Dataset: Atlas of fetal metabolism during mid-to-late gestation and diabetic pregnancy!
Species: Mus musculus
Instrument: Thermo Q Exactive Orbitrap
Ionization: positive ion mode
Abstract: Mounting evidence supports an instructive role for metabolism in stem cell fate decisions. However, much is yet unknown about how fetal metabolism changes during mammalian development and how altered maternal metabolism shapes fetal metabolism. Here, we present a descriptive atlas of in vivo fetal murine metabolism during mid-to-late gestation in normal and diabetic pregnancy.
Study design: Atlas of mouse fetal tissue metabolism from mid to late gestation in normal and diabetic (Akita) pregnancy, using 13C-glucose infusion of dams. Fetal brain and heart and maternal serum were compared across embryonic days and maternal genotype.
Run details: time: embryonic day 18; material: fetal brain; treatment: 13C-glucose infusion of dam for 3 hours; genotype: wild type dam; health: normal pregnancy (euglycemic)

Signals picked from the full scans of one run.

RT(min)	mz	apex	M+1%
1.70	242.174	1.6e5	-
1.70	199.169	1.4e5	-
1.70	544.337	1.4e5	-
1.70	256.249	1.4e5	-
1.70	398.325	1.4e5	-
1.70	280.199	1.3e5	-
1.70	163.147	1.1e5	-
1.75	158.153	1.7e5	-
1.75	226.216	1.7e5	-
1.75	326.231	1.7e5	-
1.75	207.158	1.6e5	-
1.75	200.164	1.6e5	-
1.75	290.210	1.6e5	-
1.75	438.296	1.4e5	-
1.75	81.069	1.2e5	-
1.75	135.116	1.2e5	-
1.75	502.292	8.8e4	-
1.80	266.204	1.2e5	-
1.85	245.185	1.3e5	-
1.90	283.174	1.8e5	-
1.90	210.148	1.7e5	-
1.90	244.226	1.7e5	-
1.90	274.273	1.1e5	-
1.90	224.164	1.0e5	-
1.90	149.132	8.1e4	-
1.95	226.143	1.6e5	-
1.95	228.159	1.2e5	-
1.95	221.169	1.0e5	-
1.95	143.081	5.5e4	-
1.95	199.144	4.8e4	-
2.00	138.127	1.8e5	-
2.00	125.096	1.6e5	-
2.00	158.117	1.6e5	-
2.00	217.154	1.5e5	-
2.00	198.148	1.5e5	-
2.00	244.154	1.3e5	-
2.00	186.112	1.3e5	-
2.00	139.111	1.3e5	-
2.00	121.101	1.2e5	-
2.00	171.101	1.1e5	-
2.00	218.138	9.8e4	-
2.00	172.096	7.3e4	-
2.00	228.122	6.7e4	-
2.00	327.007	5.9e4	-
2.00	169.133	4.5e4	-
2.05	305.263	1.7e5	-
2.05	203.138	1.2e5	-
2.05	257.148	6.6e4	-
2.10	282.242	1.5e5	-
2.10	194.117	1.4e5	-
2.10	137.080	1.4e5	-
2.10	383.325	1.2e5	-
2.10	260.185	1.2e5	-
2.10	400.243	1.1e5	-
2.10	192.139	9.6e4	-
2.10	125.071	8.4e4	-
2.10	112.087	7.0e4	-
2.10	340.331	6.6e4	-
2.10	452.382	6.0e4	-
2.10	376.341	5.7e4	-
2.10	172.152	4.8e4	-
2.16	192.068	1.8e5	-
2.16	146.117	1.6e5	-
2.16	462.296	1.1e5	-
2.16	101.071	6.5e4	-
2.16	156.101	5.5e4	-
2.16	251.102	4.8e4	-
2.16	590.359	4.1e4	-
2.16	162.112	3.5e4	-
2.16	789.616	3.5e4	-
2.16	146.165	2.6e4	-
2.21	168.122	1.3e5	-
2.21	100.076	8.0e4	-
2.21	423.181	7.9e4	-
2.21	206.138	6.9e4	-
2.21	171.120	5.2e4	-
2.21	354.283	4.5e4	-
2.26	282.222	1.8e5	-
2.26	208.154	1.6e5	-
2.26	282.247	1.2e5	-
2.26	86.060	8.3e4	-
2.26	130.086	6.6e4	-
2.26	174.021	6.3e4	-
2.32	445.163	1.1e5	18
2.32	154.990	8.9e4	-
2.32	136.061	8.8e4	-
2.32	234.133	8.7e4	-
2.32	282.213	7.6e4	-
2.32	136.021	6.9e4	-
2.32	180.065	6.8e4	-
2.32	173.128	6.8e4	-
2.32	509.183	6.5e4	-
2.32	579.367	5.9e4	-
2.32	212.012	4.8e4	-
2.32	132.102	4.3e4	-
2.32	128.953	3.3e4	-
2.37	190.049	7.0e4	-
2.37	212.083	6.5e4	-
2.37	207.123	3.5e4	-
2.37	192.195	3.3e4	-
